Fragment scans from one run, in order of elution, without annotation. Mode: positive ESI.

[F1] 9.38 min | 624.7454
622.027=100.0
624.744=25.0
623.029=22.7
540.005=15.9
331.953=6.4
477.993=6.2
475.995=4.9
455.981=4.5
541.006=4.2
558.013=4.1
393.972=3.9
415.971=3.7
289.946=2.6
478.991=2.6
353.952=2.4
413.974=2.4
351.962=2.1
349.959=2.0
108.087=2.0
311.940=1.9
519.990=1.8
287.947=1.7
419.266=1.7
175.134=1.6
559.019=1.6
496.005=1.6
352.009=1.6
309.955=1.5

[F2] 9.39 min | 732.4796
732.478=100.0
133.082=9.0
254.142=7.4
432.271=7.0
491.293=6.5
349.175=6.3
623.412=5.5
351.224=5.5
699.380=5.1
665.441=4.9
375.211=4.7
144.079=4.6
468.264=4.5
712.803=4.5
108.087=4.3
231.156=4.3
430.254=4.3
693.965=4.3
506.313=4.2
147.065=4.2
459.304=4.2
527.327=4.2
678.763=4.2
686.097=4.2
412.245=4.1
208.122=4.0
409.263=4.0
512.313=4.0

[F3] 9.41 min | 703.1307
703.132=100.0
451.205=3.8
87.045=3.7
319.173=3.7
497.320=3.6
695.458=3.5
563.376=3.5
157.125=3.3
396.236=3.3
389.259=3.1
405.252=3.1
468.792=3.1
115.077=3.0
226.948=3.0
233.173=3.0
391.235=2.9
349.190=2.8
548.354=2.8
657.861=2.7
284.822=2.7
701.407=2.7
700.453=2.6
505.339=2.6
701.305=2.6
403.247=2.5
421.237=2.5
195.095=2.5
490.311=2.4

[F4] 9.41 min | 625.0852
622.031=100.0
625.083=65.4
623.035=48.5
540.008=16.3
477.990=9.0
393.973=8.5
331.952=7.8
558.016=7.5
413.977=5.1
455.991=5.1
541.012=4.9
475.999=4.6
117.090=4.6
309.947=4.1
607.392=3.9
623.377=3.7
175.133=3.7
447.290=3.7
269.934=3.4
621.411=3.3
331.201=3.2
415.979=3.1
373.240=2.9
353.962=2.8
609.396=2.8
157.123=2.7
391.971=2.7
313.191=2.6

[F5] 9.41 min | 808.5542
808.553=100.0
115.076=4.1
175.133=3.1
433.267=3.0
491.316=2.9
505.340=2.8
331.213=2.7
763.478=2.6
117.090=2.5
608.401=2.5
750.826=2.2
447.300=2.1
550.358=2.1
375.233=2.1
708.451=2.0
179.115=2.0
719.487=1.9
313.201=1.9
99.083=1.9
563.372=1.8
774.553=1.7
756.155=1.7
756.540=1.7
224.136=1.7
665.443=1.7
318.204=1.6
331.697=1.6
425.236=1.6

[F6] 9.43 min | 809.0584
809.056=100.0
665.444=3.1
166.091=2.5
175.137=2.2
491.328=2.1
709.466=2.0
447.291=2.0
375.236=1.9
723.486=1.9
376.234=1.9
607.407=1.9
622.420=1.9
807.537=1.9
749.496=1.9
738.548=1.8
389.262=1.7
409.029=1.7
462.291=1.7
563.372=1.7
440.273=1.7
805.864=1.7
117.092=1.6
373.239=1.6
781.533=1.6
345.196=1.6
97.073=1.5
173.103=1.5
273.195=1.4

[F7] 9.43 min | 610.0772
610.075=100.0
166.093=6.1
343.217=5.7
337.176=5.4
607.409=5.3
545.377=5.1
273.059=4.6
458.302=4.5
447.290=4.4
175.139=4.3
388.749=4.3
431.929=4.2
377.220=4.1
507.322=4.0
387.908=3.9
505.336=3.8
585.674=3.8
231.073=3.7
301.184=3.7
503.324=3.7
127.084=3.6
157.103=3.6
157.124=3.6
431.258=3.6
564.343=3.6
117.093=3.5
343.195=3.5
391.225=3.4

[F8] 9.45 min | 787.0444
787.044=100.0
621.422=5.8
175.134=5.7
389.253=5.4
447.299=4.9
563.370=3.6
157.123=3.2
115.078=3.0
766.165=2.7
766.506=2.7
186.125=2.7
117.088=2.7
188.104=2.6
215.149=2.5
737.513=2.3
506.349=2.2
505.331=2.2
433.270=2.1
661.460=2.1
766.843=2.1
463.779=2.0
108.085=1.9
781.309=1.9
718.132=1.8
233.174=1.8
679.463=1.8
785.501=1.8
622.417=1.7

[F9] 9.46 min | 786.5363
786.537=100.0
766.495=3.6
117.092=3.1
447.294=2.9
505.337=2.9
679.453=2.6
186.124=2.6
175.133=2.2
389.253=2.0
157.098=2.0
563.379=2.0
621.415=2.0
331.203=1.9
455.270=1.8
233.180=1.5
766.167=1.5
115.074=1.5
461.258=1.4
390.249=1.4
744.376=1.2
737.491=1.2
784.812=1.1
432.264=1.1
726.139=1.1
134.086=1.1
197.112=1.1
766.118=1.1
99.083=1.0

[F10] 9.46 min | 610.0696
610.068=100.0
389.250=6.9
446.293=5.9
117.090=5.7
410.260=5.4
175.130=5.1
378.216=5.1
505.333=5.1
566.369=4.7
447.289=4.6
382.241=4.4
352.210=4.2
460.293=4.2
380.235=4.0
186.885=3.9
563.379=3.8
233.174=3.7
158.097=3.6
331.219=3.5
405.249=3.4
391.231=3.4
535.338=3.3
554.334=3.3
487.340=3.1
606.713=3.1
118.094=3.1
493.295=3.0

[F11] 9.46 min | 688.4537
688.454=100.0
465.272=3.8
382.222=3.6
389.249=3.6
499.310=3.4
380.245=3.3
454.291=3.3
685.423=3.1
353.211=3.1
337.206=3.0
233.178=3.0
419.266=2.9
491.320=2.9
439.266=2.9
683.505=2.9
554.368=2.9
157.121=2.8
527.329=2.8
90.976=2.7
643.477=2.7
108.085=2.7
144.074=2.6
641.420=2.6
463.251=2.6
621.412=2.6
597.919=2.5
133.082=2.5
216.180=2.5

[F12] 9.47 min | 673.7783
673.777=100.0
133.085=5.8
672.179=5.3
463.285=4.3
424.265=4.1
329.184=3.9
671.922=3.9
445.772=3.8
99.080=3.6
374.224=3.5
433.297=3.5
512.321=3.5
221.136=3.4
417.777=3.4
431.265=3.4
410.258=3.2
667.418=3.2
671.440=3.2
653.402=3.2
365.217=3.0
504.315=3.0
653.431=3.0
405.238=2.9
651.420=2.9
377.210=2.7
404.260=2.7
338.200=2.6
449.279=2.6

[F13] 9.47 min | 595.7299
595.728=100.0
389.246=7.8
521.328=5.3
108.088=4.0
371.239=4.0
387.885=3.8
347.206=3.7
580.868=3.7
79.063=3.6
368.720=3.6
507.313=3.6
115.075=3.5
417.767=3.5
504.328=3.5
103.043=3.5
505.340=3.4
333.182=3.4
429.285=3.4
592.676=3.3
224.173=3.2
475.300=3.0
489.323=3.0
177.116=2.9
593.373=2.9
201.127=2.9
561.364=2.8

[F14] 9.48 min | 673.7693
673.766=100.0
521.321=4.2
117.091=4.1
453.305=3.4
99.079=2.9
115.073=2.5
195.112=2.5
651.393=2.4
672.169=2.4
619.394=2.3
433.260=2.3
133.083=2.2
377.204=2.1
667.474=2.1
363.195=2.1
421.232=2.0
668.080=2.0
151.105=2.0
388.240=2.0
619.721=2.0
391.217=2.0
625.069=2.0
666.436=2.0
396.239=1.9
408.755=1.9
671.916=1.9
361.218=1.9
381.224=1.9

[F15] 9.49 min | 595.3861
595.384=100.0
389.242=10.3
563.374=9.5
593.672=5.9
507.307=5.6
380.234=5.2
419.248=4.9
184.888=4.4
347.195=4.1
438.282=4.0
592.670=4.0
477.295=3.9
475.796=3.8
447.284=3.7
463.285=3.7
584.627=3.6
333.184=3.6
574.843=3.6
351.268=3.5
445.259=3.5
90.063=3.4
232.121=3.2
288.153=3.2
446.786=3.2
117.091=3.2
159.136=3.2
234.182=3.2
593.298=3.2

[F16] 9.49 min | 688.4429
688.442=100.0
389.247=5.6
498.785=4.6
482.277=4.3
644.754=4.2
387.230=4.1
440.762=4.1
447.284=4.0
115.073=3.9
409.253=3.7
505.802=3.5
411.240=3.4
347.200=3.4
665.435=3.4
679.455=3.4
391.192=3.2
614.374=3.2
672.431=3.2
445.272=3.1
158.125=3.1
556.346=3.1
299.988=3.0
525.315=2.9
607.375=2.9
626.362=2.9
87.046=2.8
333.136=2.8
561.344=2.8

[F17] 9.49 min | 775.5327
389.248=100.0
447.286=95.7
563.365=79.5
505.321=79.3
679.447=71.4
117.088=71.2
175.129=71.2
737.486=58.7
751.479=52.5
313.194=45.7
233.170=45.1
99.078=39.5
157.101=37.9
621.410=35.2
331.203=34.2
751.806=30.8
622.419=28.4
483.297=26.6
448.289=25.7
487.312=25.0
157.119=24.6
503.312=23.7
579.360=23.5
115.077=22.8
390.250=22.8
619.392=22.8
371.239=22.5
387.223=21.6

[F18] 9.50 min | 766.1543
766.154=100.0
108.084=7.1
233.175=6.8
763.785=6.6
195.109=6.5
578.354=6.3
177.115=6.3
448.256=6.1
133.084=6.0
468.787=5.9
373.217=5.8
527.319=5.8
175.128=5.7
418.734=5.7
764.501=5.6
600.358=5.5
158.126=5.4
117.091=5.3
375.714=5.2
579.362=5.0
405.238=4.7
166.092=4.6
734.434=4.6
350.732=4.5
360.216=4.5
763.452=4.5
295.146=4.4
752.107=4.4

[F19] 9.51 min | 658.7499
658.750=100.0
535.334=4.9
621.390=4.4
417.245=4.0
417.741=3.5
505.317=3.4
391.219=3.4
117.088=3.2
463.277=3.1
175.129=3.0
656.398=3.0
197.109=2.9
465.260=2.9
419.240=2.8
569.368=2.8
607.379=2.7
613.406=2.7
87.041=2.7
394.235=2.5
407.204=2.5
361.211=2.5

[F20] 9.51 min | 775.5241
505.319=100.0
447.278=85.4
117.088=78.7
621.397=76.1
389.239=70.0
175.128=62.3
563.363=53.4
186.119=46.2
157.120=45.7
255.155=44.9
371.230=41.9
503.307=41.5
751.801=38.5
679.438=38.3
737.480=34.2
751.469=33.8
157.100=33.4
313.188=32.0
448.284=31.2
454.765=27.9
564.363=24.9
738.488=24.7
622.412=24.5
487.311=24.3
445.265=23.3
721.781=23.3
331.203=22.5
405.196=22.3

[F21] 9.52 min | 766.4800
766.478=100.0
233.170=15.8
108.084=13.4
133.082=9.9
117.091=8.6
419.225=8.6
433.265=8.0
734.871=7.9
712.097=7.9
712.136=7.2
425.297=7.1
396.225=7.0
712.439=7.0
688.453=6.8
175.129=6.6
166.085=6.6
319.156=6.4
535.307=6.3
690.087=6.3
523.276=6.2
614.386=6.2
742.446=6.2
527.321=6.1
696.449=6.1
147.095=6.0
188.099=6.0
632.663=6.0
662.902=6.0

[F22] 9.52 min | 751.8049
751.802=100.0
175.127=5.2
177.106=4.6
349.171=4.1
173.097=3.6
116.078=3.5
175.093=3.5
683.434=3.3
313.190=3.2
703.441=3.1
749.997=3.1
461.277=3.0
692.151=3.0
712.419=3.0
463.307=2.9
360.198=2.8
201.107=2.8
133.080=2.7
549.329=2.7
709.361=2.7
479.220=2.7
614.864=2.6
667.383=2.6
742.443=2.6
437.219=2.6
746.520=2.6
750.049=2.6
716.456=2.6

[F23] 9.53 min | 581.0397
581.035=100.0
579.330=20.9
563.359=15.8
389.247=10.9
175.128=8.0
521.295=7.7
505.316=7.3
563.864=7.2
447.277=6.7
217.057=6.6
463.271=6.6
332.211=6.5
163.141=6.4
503.301=6.2
438.299=6.1
108.081=6.0
569.339=6.0
347.825=5.9
506.312=5.9
380.234=5.8
439.269=5.8
535.333=5.8
173.073=5.7
453.791=5.6

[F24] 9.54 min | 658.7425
658.742=100.0
447.272=3.4
375.219=3.3
461.273=3.3
115.073=2.9
581.332=2.7
186.115=2.7
313.194=2.6
133.083=2.6
117.086=2.6
621.386=2.5
607.390=2.5
389.232=2.4
525.322=2.4
563.352=2.4
419.248=2.3
460.286=2.3
425.238=2.3
315.181=2.3
396.230=2.1
503.302=2.1
656.033=2.1
622.381=2.0
623.733=2.0
479.259=2.0
653.975=2.0

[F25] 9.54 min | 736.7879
736.787=100.0
166.083=4.9
388.231=4.3
188.094=4.0
734.433=3.8
144.070=3.8
537.315=3.6
382.199=3.5
381.213=3.4
439.759=3.4
133.081=2.9
505.313=2.9
359.216=2.8
89.059=2.8
481.241=2.8
482.786=2.8
623.374=2.8
407.196=2.8
361.204=2.7
526.817=2.7
711.417=2.7
206.136=2.6
463.268=2.6
680.987=2.6
333.179=2.5
475.298=2.5
521.333=2.5
175.128=2.5

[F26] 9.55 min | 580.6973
580.698=100.0
380.230=12.4
361.201=12.2
184.881=11.7
539.326=9.3
389.228=8.4
88.977=7.6
447.273=7.6
405.230=7.4
505.317=7.1
512.328=6.5
108.082=6.4
343.229=6.4
510.804=6.4
346.181=6.3
569.746=6.3
424.242=6.2
477.281=5.8
179.113=5.8
563.343=5.8
227.121=5.6

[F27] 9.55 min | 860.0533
860.051=100.0
858.538=4.4
117.088=3.8
175.127=2.9
858.174=2.6
651.403=2.6
679.425=2.5
157.097=2.4
390.234=2.3
815.481=2.2
800.797=2.2
184.885=2.1
814.840=2.1
302.701=2.0
186.116=2.0
505.309=2.0
277.204=2.0
621.400=2.0
767.476=2.0
815.154=2.0
852.920=2.0
230.151=2.0
343.210=1.9
506.328=1.9
824.312=1.9
176.164=1.9
417.225=1.8
790.015=1.8

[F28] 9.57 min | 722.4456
722.445=100.0
720.748=7.0
151.076=5.5
133.079=4.1
144.070=4.0
108.082=3.6
332.677=3.5
493.274=3.4
720.420=3.3
439.261=3.2
526.307=3.2
681.410=3.2
586.342=3.1
175.127=3.0
533.338=3.0
679.420=3.0
653.377=3.0
275.131=2.9
347.183=2.9
403.235=2.9
476.279=2.9
523.280=2.7
233.167=2.7
512.301=2.7
535.312=2.7
674.418=2.6
166.079=2.6
349.173=2.6

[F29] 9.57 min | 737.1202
737.120=100.0
115.070=6.0
175.124=5.7
117.086=5.5
393.190=5.1
723.443=4.9
108.079=4.8
681.414=4.5
380.226=4.5
504.297=4.3
144.075=4.2
570.347=4.2
734.975=4.1
497.287=4.0
349.167=4.0
411.735=3.8
389.233=3.7
233.165=3.7
477.254=3.7
375.222=3.6
447.248=3.5
388.229=3.5
425.240=3.4
600.346=3.4
100.020=3.4
435.237=3.3
158.093=3.1
381.726=3.1

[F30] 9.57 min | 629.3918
629.389=100.0
447.275=8.3
115.071=7.6
453.776=7.5
99.076=7.4
389.227=7.3
319.158=7.1
133.083=5.8
627.875=5.8
504.298=5.7
374.214=5.5
540.342=5.4
117.086=5.2
563.348=4.8
405.221=4.6
503.299=4.6
549.343=4.6
564.358=4.6
518.323=4.6
435.241=4.5
359.202=4.2
565.333=4.1
424.106=4.0

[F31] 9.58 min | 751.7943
751.797=100.0
175.125=9.5
707.438=8.4
750.180=8.0
708.420=7.7
707.772=7.5
461.239=7.3
708.106=6.8
432.239=6.8
119.069=6.5
722.449=6.4
447.287=6.2
491.297=6.2
606.871=6.0
99.078=5.9
697.770=5.6
504.297=5.6
749.430=5.6
345.171=5.5
682.173=5.4
419.230=5.2
705.552=5.2
750.131=5.2
157.102=5.1
184.877=5.1
721.093=5.1
735.120=5.1
460.278=5.0

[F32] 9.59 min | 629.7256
629.725=100.0
628.122=14.3
447.275=6.2
446.262=4.6
563.351=4.4
115.073=4.1
439.262=4.1
233.170=4.1
627.869=4.1
505.310=3.9
628.056=3.6
511.794=3.5
184.878=3.2
445.265=3.1
433.257=3.1
352.205=3.0
389.234=2.9
232.129=2.9
144.078=2.8
178.113=2.8
342.730=2.8
359.198=2.8
425.252=2.8

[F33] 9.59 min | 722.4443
722.444=100.0
396.723=4.1
133.080=4.1
87.041=3.8
695.417=3.1
697.410=2.9
403.222=2.9
438.734=2.8
513.316=2.8
447.239=2.8
668.061=2.7
313.184=2.7
555.335=2.7
177.105=2.7
417.248=2.6
175.124=2.5
188.089=2.3
709.197=2.2
462.246=2.2
720.894=2.2
505.308=2.1
463.261=2.1
720.019=2.1
621.397=2.1
706.672=2.1
709.440=2.1
391.207=2.0
547.309=2.0

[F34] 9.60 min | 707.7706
707.768=100.0
115.073=3.9
595.337=3.7
87.039=3.5
592.347=3.1
175.128=3.0
659.070=2.9
705.752=2.9
319.160=2.8
535.326=2.8
367.197=2.8
401.232=2.8
475.272=2.7
704.747=2.7
177.102=2.6
321.172=2.6
357.208=2.6
465.244=2.6
609.330=2.6
289.150=2.5
333.175=2.5
706.065=2.4
329.166=2.4
432.240=2.4
396.220=2.4
454.258=2.3
667.400=2.3
233.164=2.3

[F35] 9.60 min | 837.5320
837.534=100.0
491.298=5.3
550.335=4.9
505.310=3.6
723.445=3.3
815.485=3.2
814.832=2.6
233.161=2.4
506.325=2.4
549.330=2.3
607.373=2.3
665.419=2.3
375.221=2.2
815.184=2.2
434.262=2.2
608.382=2.1
115.070=2.1
299.180=2.1
621.386=2.1
722.789=2.1
835.851=2.0
117.086=2.0
389.232=2.0
707.794=2.0
814.455=2.0
563.361=1.9
787.019=1.9
785.477=1.9

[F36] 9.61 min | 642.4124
447.275=100.0
563.350=94.8
117.086=91.2
505.319=91.2
375.216=87.0
319.161=83.8
351.213=78.7
432.751=77.1
151.078=71.9
639.735=70.8
432.258=70.3
439.763=68.2
639.391=65.1
639.380=64.6
377.192=60.9
380.227=60.9
409.234=60.4
435.236=60.4
100.022=56.8
133.080=56.8
316.168=56.2
461.265=56.2
565.358=56.2
331.192=52.1
197.106=51.6
639.072=51.0

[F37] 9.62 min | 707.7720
707.772=100.0
133.081=4.7
175.130=3.2
439.252=2.8
405.228=2.8
403.228=2.6
157.113=2.4
654.410=2.4
338.181=2.4
483.288=2.4
410.733=2.2
612.370=2.2
504.308=2.2
535.319=2.2
365.197=2.1
432.251=2.1
367.209=2.1
359.206=2.1
675.674=2.1
682.417=2.1
99.076=2.0
391.207=2.0
563.345=2.0
481.286=1.9
664.722=1.9
512.308=1.8
393.197=1.8
271.139=1.8

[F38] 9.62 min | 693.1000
693.095=100.0
424.253=4.9
410.239=4.8
361.202=4.1
690.944=4.0
417.248=3.9
405.225=3.9
690.432=3.9
691.430=3.6
439.254=3.4
461.278=3.3
374.216=3.3
446.270=3.2
490.787=3.2
133.081=3.0
644.732=3.0
497.802=2.9
511.310=2.9
102.065=2.8
302.175=2.7
630.063=2.7
629.419=2.6
401.235=2.6
99.080=2.5
109.074=2.5
379.731=2.5
519.813=2.5
667.392=2.5

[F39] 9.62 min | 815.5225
815.524=100.0
215.138=4.2
563.354=3.9
505.314=3.7
679.432=3.5
447.273=3.1
503.296=2.7
233.163=2.5
175.126=2.4
157.098=2.2
622.396=2.1
206.123=2.0
621.395=1.9
371.225=1.9
331.190=1.9
680.444=1.8
756.457=1.8
117.087=1.7
186.116=1.7
761.139=1.7
411.737=1.6
564.349=1.6
738.475=1.6
796.514=1.5
176.132=1.5
191.103=1.5
746.941=1.5
97.063=1.4

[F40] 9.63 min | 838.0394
838.041=100.0
836.522=7.0
447.273=4.6
785.813=4.3
785.478=3.7
786.816=3.5
621.392=3.1
389.243=2.9
563.356=2.8
206.133=2.8
150.084=2.6
815.852=2.6
157.102=2.4
737.480=2.4
835.933=2.4
157.120=2.4
244.155=2.4
836.039=2.4
670.357=2.4
723.510=2.4
664.410=2.3
717.933=2.3
255.145=2.2
491.292=2.2
636.426=2.2
836.259=2.2
208.131=2.2
396.201=2.2

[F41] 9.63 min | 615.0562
615.050=100.0
117.086=8.8
389.236=8.5
447.266=4.5
563.351=4.4
108.080=4.3
449.277=3.5
431.263=3.4
475.294=3.3
460.270=3.2
406.241=3.0
504.809=3.0
496.306=2.9
87.045=2.8
565.327=2.8
445.261=2.7
541.317=2.6
611.950=2.6
556.861=2.6
419.239=2.5
115.072=2.5
306.186=2.5
361.211=2.4
417.245=2.4
580.349=2.4
463.273=2.4
101.095=2.4
416.247=2.4

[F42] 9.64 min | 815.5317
815.532=100.0
563.354=4.4
389.234=3.3
505.320=2.7
186.120=2.5
447.280=2.2
679.436=2.0
621.404=1.8
770.812=1.8
622.397=1.8
175.127=1.7
313.188=1.3
357.211=1.3
737.479=1.3
756.489=1.2
215.150=1.2
235.156=1.1
771.160=1.1
506.315=1.1
738.489=1.1
331.202=1.0
117.086=1.0
176.126=1.0
371.229=1.0
99.075=0.9
762.846=0.9
446.263=0.9
233.172=0.8

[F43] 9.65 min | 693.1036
693.103=100.0
117.084=5.8
483.280=4.3
115.071=4.2
505.315=3.5
108.083=3.4
621.397=3.2
388.223=3.1
377.205=2.8
175.128=2.8
691.458=2.8
337.209=2.8
510.318=2.7
555.323=2.6
637.392=2.6
331.199=2.6
380.226=2.6
158.956=2.4
434.283=2.4
490.299=2.4
507.286=2.4
563.357=2.4
417.258=2.3
481.297=2.3
475.291=2.3
438.785=2.3
461.268=2.3
626.395=2.3

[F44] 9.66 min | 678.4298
678.427=100.0
424.256=6.7
133.082=6.6
439.262=5.6
675.658=5.4
676.423=5.3
405.230=5.3
676.159=5.0
389.237=4.9
195.146=4.7
526.312=4.7
419.245=4.6
449.260=4.5
497.302=4.3
537.328=4.2
117.087=4.1
463.275=4.0
651.417=4.0
108.082=4.0
630.056=4.0
477.291=3.9
475.791=3.7
519.806=3.6
175.125=3.6
675.845=3.6
377.204=3.6
675.411=3.5
652.028=3.4

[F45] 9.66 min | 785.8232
785.826=100.0
498.291=9.4
726.128=8.0
731.447=7.3
783.476=6.5
117.088=6.3
549.318=6.2
381.724=6.0
707.452=5.7
732.131=5.6
404.731=5.3
292.341=5.1
730.817=4.7
389.731=4.7
709.443=4.5
744.954=4.5
133.097=4.4
548.281=4.3
418.742=4.2
131.088=4.2
426.242=4.2
445.270=4.2
678.737=4.2
455.269=4.1
678.431=4.1
108.078=4.0
643.880=4.0
681.405=4.0

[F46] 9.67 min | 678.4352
678.433=100.0
675.678=5.2
424.770=3.8
675.746=3.4
108.083=3.4
255.152=3.3
453.275=3.2
99.079=2.9
115.074=2.9
424.242=2.7
468.293=2.7
439.270=2.6
395.236=2.6
447.281=2.6
477.293=2.5
675.419=2.5
133.083=2.4
676.806=2.4
409.253=2.3
564.361=2.3
676.415=2.3
157.118=2.3
417.257=2.3
637.384=2.3
407.216=2.3
555.862=2.3
235.156=2.2
463.273=2.2

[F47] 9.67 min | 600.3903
600.386=100.0
447.288=11.7
133.085=6.3
117.091=5.8
598.435=5.4
313.190=5.0
347.186=4.9
405.237=4.9
115.073=4.9
99.075=4.7
158.962=4.3
419.258=4.3
547.634=4.2
594.384=4.2
598.381=4.2
448.281=4.1
549.345=4.1
361.209=4.0
402.243=4.0
505.313=4.0
496.817=3.6
498.780=3.5
175.132=3.5
441.241=3.5
564.708=3.5
179.113=3.4
101.069=3.4
545.365=3.4

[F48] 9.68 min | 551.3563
551.354=100.0
448.280=9.7
117.091=7.7
184.890=7.3
125.945=6.8
146.915=6.7
389.243=6.7
351.224=6.6
373.718=6.6
374.699=6.6
102.962=6.4
516.840=6.1
380.237=5.9
175.131=5.9
299.085=5.8
90.972=5.7
157.097=5.7
507.345=5.7
287.153=5.6
321.849=5.6
345.204=5.6
127.143=5.5
275.127=5.4
211.024=5.2
285.814=5.1
186.121=5.0
467.291=5.0
164.917=4.9

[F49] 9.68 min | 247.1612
124.084=100.0
148.081=17.7
125.086=14.0
165.114=10.6
80.950=6.3
123.057=6.3
104.028=6.0
245.201=5.7
190.102=5.1
137.090=5.0
149.094=5.0
107.057=4.7
163.142=4.7
231.160=4.5
244.212=4.5
171.973=4.3
135.105=4.1
197.075=4.1
121.084=3.9
200.097=3.9
245.067=3.8
83.056=3.6
229.097=3.6
185.208=3.1
189.114=3.1
192.127=3.1
126.038=3.0
80.049=3.0

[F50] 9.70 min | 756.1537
756.152=100.0
465.268=5.9
133.084=5.7
173.095=5.3
389.253=5.2
702.121=4.8
165.100=4.7
697.418=4.6
359.210=4.3
708.453=4.2
224.179=4.2
381.219=4.2
482.288=4.2
595.345=4.2
479.280=4.1
708.118=4.1
497.312=4.1
707.780=4.1
563.344=4.0
405.232=4.0
410.743=4.0
490.294=4.0
753.443=3.9
454.272=3.9
711.435=3.9
725.457=3.7
475.290=3.7
410.252=3.6

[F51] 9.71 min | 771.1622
771.163=100.0
133.084=12.0
709.468=7.2
727.126=6.2
769.471=5.8
446.286=5.4
177.116=5.4
593.389=5.4
612.371=5.2
549.336=5.1
767.836=4.9
635.390=4.8
208.119=4.5
605.389=4.3
186.117=4.3
768.483=4.3
578.343=4.2
640.491=4.1
665.432=4.0
609.361=3.9
60.038=3.9
302.199=3.9
229.804=3.8
739.455=3.8
176.131=3.8
547.355=3.7
641.367=3.7
712.703=3.7

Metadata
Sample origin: Mus musculus
Mass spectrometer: maXis
Time: day of treatment: d1
Treatment: 2FL in drinking water
Material: feces
Treatment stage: Treatment
Method: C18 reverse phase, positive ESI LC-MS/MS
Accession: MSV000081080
